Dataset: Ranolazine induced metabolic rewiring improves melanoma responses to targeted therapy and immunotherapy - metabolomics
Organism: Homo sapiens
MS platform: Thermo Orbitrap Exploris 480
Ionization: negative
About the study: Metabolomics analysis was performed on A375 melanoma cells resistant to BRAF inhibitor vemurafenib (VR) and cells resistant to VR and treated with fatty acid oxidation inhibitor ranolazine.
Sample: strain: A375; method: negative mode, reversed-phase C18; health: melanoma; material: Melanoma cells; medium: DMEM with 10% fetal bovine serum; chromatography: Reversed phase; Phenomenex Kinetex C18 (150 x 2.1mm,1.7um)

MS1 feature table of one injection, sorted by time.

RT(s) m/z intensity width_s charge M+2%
225 317.124 7.5e4 3 - -
225 231.124 7.0e4 3 - -
225 169.051 5.9e4 3 - -
225 247.082 5.8e4 3 - -
225 275.114 5.8e4 4 - -
225 557.418 5.6e4 4 - -
226 173.046 5.1e5 5 - -
226 128.035 4.9e5 1 - -
226 165.019 2.4e5 6 - -
226 288.073 1.9e5 4 - -
226 203.056 1.6e5 3 - -
226 421.309 1.3e5 4 - -
226 171.066 1.2e5 4 - -
226 772.530 1.0e5 4 - -
226 287.114 9.7e4 4 - -
226 102.020 9.5e4 2 - -
226 259.082 8.3e4 3 - -
226 215.056 8.3e4 4 - -
226 329.288 8.2e4 2 - -
226 301.129 8.1e4 3 - -
226 201.040 7.6e4 2 - -
226 200.986 7.3e4 14 - -
226 315.145 6.8e4 6 - -
226 671.466 5.7e4 3 - -
226 185.045 5.5e4 5 - -
226 156.001 5.3e4 4 - -
226 570.466 5.3e4 5 - -
226 300.067 5.2e4 2 - -
226 138.020 5.1e4 5 - -
226 72.993 4.3e5 6 - -
226 468.136 3.6e5 2 - -
226 231.087 3.0e5 3 - -
226 103.004 2.9e5 4 - -
226 138.971 2.9e5 3 - -
226 159.066 2.9e5 4 - -
226 593.373 2.7e5 8 1 -
226 215.092 2.6e5 4 - -
226 168.034 2.6e5 2 - -
226 116.035 1.5e5 2 - -
226 889.581 1.5e5 3 1 -
226 219.087 1.4e5 8 - -
226 673.482 1.4e5 2 1 -
226 273.134 1.4e5 3 - -
226 217.072 1.3e5 3 - -
226 134.865 1.3e5 5 - -
226 298.070 1.3e5 3 - -
226 273.098 1.2e5 4 - -
226 152.986 1.1e5 3 - -
226 736.530 1.1e5 3 1 -
226 189.077 1.1e5 3 - -
226 189.040 1.0e5 4 - -
226 222.125 9.8e4 6 - -
226 403.325 9.6e4 3 - -
226 229.072 9.4e4 3 - -
226 85.030 9.3e4 5 - -
226 170.007 9.0e4 3 - -
226 580.362 7.8e4 3 - -
226 115.004 7.2e4 4 - -
226 133.051 7.0e4 3 - -
226 383.317 6.5e4 2 - -
226 247.119 6.4e4 3 - -
226 287.150 6.2e4 3 - -
226 301.166 5.5e4 5 - -
226 136.991 5.4e4 4 - -
226 699.497 5.3e4 1 - -
226 145.025 5.1e4 3 - -
226 325.089 4.9e4 2 - -
226 885.550 6.3e5 3 1 -
226 740.524 5.2e5 4 1 15
226 761.534 5.2e5 2 1 13
226 746.514 4.5e5 3 - -
226 160.936 4.5e5 2 - -
226 714.508 4.2e5 3 1 -
226 375.082 3.9e5 1 2 -
226 774.528 3.1e5 2 1 -
226 863.566 3.0e5 2 1 -
226 75.009 2.9e5 3 - -
226 131.035 2.8e5 4 - -
226 470.152 2.7e5 2 - -
226 448.111 2.3e5 1 - -
226 758.498 2.2e5 2 1 30
226 227.399 2.2e5 4 - -
226 187.061 2.0e5 4 - -
226 688.492 2.0e5 2 1 -
226 425.185 1.7e5 8 - -
226 761.954 1.7e5 2 2 -
226 832.513 1.7e5 2 1 -
226 467.287 1.7e5 9 - -
226 784.514 1.5e5 2 1 -
226 728.524 1.5e5 3 1 -
226 87.617 1.4e5 2 - -
226 257.103 1.3e5 4 - -
226 259.119 1.3e5 4 - -
226 772.511 1.3e5 2 - -
226 782.496 1.2e5 3 1 -
226 213.077 1.2e5 3 - -
226 775.550 1.2e5 3 - -
226 720.498 1.2e5 4 1 -
226 484.131 1.2e5 2 - -
226 525.108 1.1e5 2 - -
226 671.215 1.1e5 2 - -
226 229.108 1.0e5 4 - -
226 802.560 1.0e5 2 - -
226 796.512 1.0e5 1 - -
226 175.080 9.8e4 4 - -
226 858.527 9.8e4 3 1 -
226 861.550 9.4e4 3 - -
226 645.450 9.3e4 2 - -
226 913.582 8.8e4 3 - -
226 210.008 8.8e4 1 - -
226 915.597 8.6e4 3 - -
226 456.109 8.5e4 1 - -
226 752.524 8.3e4 3 - -
226 185.082 8.2e4 8 - -
226 237.098 8.2e4 4 - -
226 158.082 8.2e4 3 - -
226 257.139 8.0e4 6 - -
226 820.513 7.7e4 2 - -
226 202.047 7.4e4 1 - -
226 822.529 7.3e4 3 - -
226 80.280 7.2e4 2 - -
226 99.045 6.9e4 3 - -
226 170.046 6.8e4 3 - -
226 746.498 6.7e4 1 - -
226 281.249 6.7e4 14 - -
226 84.502 6.6e4 2 - -
226 816.576 6.6e4 3 - -
226 804.517 6.4e4 3 - -
226 124.007 6.1e4 1 - -
226 423.306 6.0e4 3 - -
226 419.329 5.9e4 3 - -
226 255.088 5.9e4 5 - -
226 87.393 5.7e4 2 - -
226 306.083 5.7e4 2 - -
226 87.728 5.5e4 1 - -
226 712.492 5.2e4 4 - -
226 215.129 5.0e4 2 - -
226 306.197 4.9e4 8 - -
227 305.197 7.3e5 5 1 7
227 764.524 5.7e5 3 1 -
227 308.099 5.7e5 2 1 -
227 403.307 5.4e5 4 1 -
227 812.546 3.4e5 2 1 -
227 701.594 3.3e5 8 1 -
227 738.508 3.1e5 3 1 -
227 161.046 2.7e5 44 - -
227 473.385 2.6e5 7 - -
227 687.579 2.5e5 2 1 -
227 121.030 2.4e5 18 - -
227 808.513 2.1e5 3 1 -
227 431.338 1.9e5 2 1 -
227 617.482 1.9e5 3 1 -
227 201.077 1.7e5 3 - -
227 449.294 1.5e5 3 - -
227 365.164 1.5e5 4 - -
227 243.124 1.0e5 3 - -
227 848.543 9.5e4 3 - -
227 862.559 9.4e4 3 - -
227 203.092 9.0e4 3 - -
227 377.086 9.0e4 1 - -
227 227.093 8.8e4 4 - -
227 698.513 8.7e4 4 - -
227 732.482 7.9e4 2 - -
227 93.001 7.8e4 5 - -
227 331.140 7.4e4 4 - -
227 345.155 7.4e4 4 - -
227 130.957 7.3e4 6 - -
227 418.344 7.3e4 4 - -
227 241.108 7.2e4 4 - -
227 702.508 7.0e4 3 - -
227 215.051 6.9e4 5 - -
227 536.407 6.7e4 5 - -
227 547.422 6.7e4 2 - -
227 221.082 5.4e4 5 - -
227 85.171 5.2e4 2 - -
227 329.161 5.0e4 6 - -
227 205.072 5.0e4 1 - -
227 351.203 7.2e5 2 1 -
227 641.370 4.2e5 3 1 -
227 106.041 4.0e5 3 - -
227 445.354 3.2e5 2 1 -
227 145.051 2.2e5 6 - -
227 579.358 2.0e5 2 - -
227 774.545 1.5e5 4 - -
227 100.934 1.4e5 3 - -
227 785.670 1.4e5 4 - -
227 171.048 1.3e5 8 - -
227 411.170 1.1e5 2 - -
227 478.294 8.9e4 3 - -
227 824.545 8.5e4 3 - -
227 217.108 7.8e4 4 - -
227 271.119 6.9e4 5 - -
227 343.268 6.4e4 3 - -
227 189.059 6.2e4 4 - -
227 299.044 6.2e4 16 - -
227 199.098 6.2e4 4 - -
227 194.906 4.4e5 1 - -
227 436.283 3.6e5 2 1 -
227 299.099 3.3e5 19 - -
227 839.564 1.6e5 2 1 -
227 208.935 1.5e5 2 - -
227 500.278 1.2e5 2 - -
227 240.077 7.7e4 5 - -
227 745.550 6.6e4 1 - -
227 341.109 6.4e4 2 - -
227 757.915 5.8e4 2 2 -
227 172.958 2.5e5 2 - -
227 173.082 2.1e5 3 - -
227 187.098 1.9e5 3 - -
227 201.113 9.2e4 4 - -
227 232.925 8.5e4 5 - -
227 736.512 6.0e4 2 - -
227 526.294 5.5e4 3 - -
227 789.528 5.5e4 2 - -
227 390.102 5.2e4 2 - -
228 157.123 6.0e5 2 - -
228 180.924 5.5e5 1 - -
228 132.868 3.4e5 3 - -
228 182.921 2.5e5 1 - -
228 482.255 2.3e5 3 2 -
228 759.566 1.7e5 3 1 -
228 733.550 1.7e5 3 - -
228 134.866 9.8e4 4 - -
228 174.002 8.3e4 2 - -
228 462.299 8.0e4 3 - -
228 136.863 7.2e4 3 - -
228 104.954 6.5e4 4 - -
228 184.919 5.5e4 1 - -
228 344.979 1.3e5 1 - -
228 262.976 1.1e5 1 - -
228 426.982 1.1e5 1 - -
228 134.047 8.5e4 3 - -
228 171.028 7.6e4 1 - -
228 348.966 6.3e4 1 - -
228 209.004 5.8e5 1 - -
228 263.097 4.5e5 1 - -
228 455.014 4.3e5 1 - -
228 469.029 4.0e5 1 - -
228 276.992 3.8e5 1 - -
228 358.995 3.0e5 1 - -
228 129.976 2.6e5 1 - -
228 440.998 2.5e5 1 - -
228 537.017 2.3e5 1 - -
228 234.976 1.9e5 1 - -
228 143.991 1.3e5 2 - -
228 320.997 6.4e4 1 - -
228 156.991 3.2e5 2 - -
228 129.056 2.7e5 22 - -
228 168.003 1.4e5 2 - -
228 236.971 9.6e4 1 - -
228 235.974 9.3e4 1 - -
229 146.966 5.3e5 1 - -
229 119.035 1.6e5 18 - -
229 179.056 9.8e4 14 - -
229 243.160 1.1e5 1 - -
229 200.945 7.1e4 2 - -
229 229.145 5.6e4 7 - -
229 96.960 7.0e5 2 - -
229 123.902 3.4e5 4 - -
229 272.883 2.4e5 1 - -
229 274.879 2.3e5 1 - -
229 199.897 1.7e5 1 - -
229 514.673 1.6e5 2 2 -
229 200.893 1.4e5 1 - -
229 197.901 1.4e5 2 - -
229 125.900 1.3e5 5 - -
229 501.665 1.2e5 2 - -
229 174.953 1.0e5 2 - -
229 242.176 9.4e4 1 - -
229 173.956 8.6e4 5 - -
229 212.926 6.8e4 2 - -
229 127.897 6.0e4 4 - -
229 297.244 5.9e4 17 - -
229 525.665 5.5e4 2 - -
229 276.875 3.8e5 1 - -
229 171.958 2.2e5 5 - -
229 176.949 1.9e5 2 - -
229 417.156 1.7e5 27 1 -
229 275.054 1.1e5 3 - -
229 147.947 1.1e5 3 - -
229 125.899 9.1e4 4 - -
229 277.874 6.8e4 1 - -
229 154.947 6.5e4 10 - -
229 162.931 5.5e4 2 - -
229 178.945 4.9e4 3 - -
230 238.912 8.7e4 2 - -
230 236.916 8.5e4 2 - -
230 285.207 7.0e4 1 - -
230 199.134 5.9e4 4 - -
230 311.169 5.9e4 3 - -
230 96.976 1.2e5 3 - -
230 213.150 8.8e4 2 - -
230 114.936 4.4e5 9 - -
230 98.972 1.8e5 4 - -
231 221.067 6.8e4 24 - -
231 173.046 3.0e5 11 1 -
231 88.988 1.6e5 9 - -
231 103.004 1.4e5 7 - -
231 127.040 9.1e4 1 - -
231 165.019 7.3e4 9 - -
231 205.072 6.4e4 6 - -
231 211.061 5.4e4 14 - -
231 271.228 5.0e4 7 - -
232 130.931 6.9e4 8 - -
232 328.984 5.9e4 10 - -
232 174.947 5.0e4 17 - -
232 178.973 1.0e5 22 - -
232 171.139 2.6e5 9 1 -
233 222.937 5.8e4 13 - -
233 364.961 5.3e4 11 - -
234 136.892 3.4e5 12 - -
234 101.024 3.0e5 13 - -
234 78.959 1.2e5 20 - -
234 132.900 5.3e4 11 - -
234 240.081 5.5e4 11 - -
234 282.958 9.7e4 16 - -
235 220.914 8.3e4 16 - -
235 260.976 5.4e4 19 - -
235 304.940 5.6e4 12 - -
236 192.911 1.7e5 21 - -
237 176.895 8.8e4 19 - -
237 227.401 6.3e4 4 - -
237 196.910 6.2e4 16 - -
237 94.981 4.9e5 7 - -
237 101.024 3.1e5 5 - -
237 176.936 6.1e4 13 - -
238 195.906 5.6e5 8 - -
238 117.929 4.1e5 11 1 -
238 135.895 1.2e5 11 - -
238 129.019 1.1e5 14 - -
238 273.883 8.9e4 17 1 -
238 114.934 1.9e5 22 - -
238 85.029 7.7e4 1 - -
239 118.927 1.1e5 22 - -
239 161.100 7.6e4 12 - -
239 196.904 5.5e4 11 - -
239 157.123 7.0e5 3 - -
239 227.400 5.7e4 4 - -
240 94.981 5.4e5 19 - -
240 195.906 5.1e5 2 - -
240 156.921 5.8e4 19 - -
240 272.883 4.2e5 19 - -
240 173.046 2.5e5 2 - -
240 117.929 3.5e5 5 - -
241 85.029 7.5e4 4 - -
243 157.123 6.7e5 2 - -
243 216.854 7.7e4 13 - -
244 195.906 4.6e5 4 - -
244 113.024 1.1e5 20 - -
244 85.029 7.2e4 1 - -
245 101.024 3.2e5 4 - -
245 74.025 2.1e5 14 - -
245 85.029 7.7e4 3 - -
246 117.929 2.8e5 1 - -
246 113.024 8.0e4 2 - -
247 195.906 4.0e5 2 - -
247 117.929 2.8e5 12 - -
247 227.400 5.8e4 4 - -
248 143.108 2.0e5 30 - -
248 434.949 6.7e4 7 - -
248 96.970 5.0e5 4 - -
248 101.024 3.3e5 4 - -
248 392.938 8.6e4 9 - -
248 99.006 6.0e5 9 1 -
248 270.942 1.8e5 9 - -
248 100.986 1.4e5 22 - -
248 162.960 1.3e5 7 - -
248 328.984 8.2e4 6 - -
248 182.989 7.1e4 9 - -
248 166.994 1.5e5 9 - -
248 232.966 1.2e5 8 - -
248 368.977 6.9e4 8 - -
248 416.899 6.2e4 7 - -
249 204.971 3.1e5 11 - -
249 181.009 3.0e5 4 1 -
249 246.981 2.3e5 8 - -
249 286.974 1.5e5 9 - -
249 223.020 9.8e4 5 - -
249 188.939 6.0e4 8 - -
249 474.941 5.9e4 6 - -
249 498.902 5.4e4 5 - -
249 310.935 1.3e5 10 - -
249 376.907 1.0e5 7 - -
249 458.910 8.8e4 7 - -
249 85.029 6.2e4 2 - -
249 482.871 5.4e4 6 - -
249 314.969 4.9e4 6 - -
249 176.984 1.4e5 10 - -
249 228.932 1.0e5 8 - -
249 190.955 6.7e4 7 - -
249 101.024 3.5e5 2 - -
249 129.056 2.2e5 9 - -
249 84.991 1.8e5 10 - -
249 352.946 1.2e5 9 - -
249 113.024 9.7e4 7 - -
249 227.400 6.5e4 1 - -
249 164.978 5.4e4 5 - -
250 162.893 4.5e5 13 - -
250 156.895 2.6e5 13 - -
250 272.958 5.8e4 8 - -
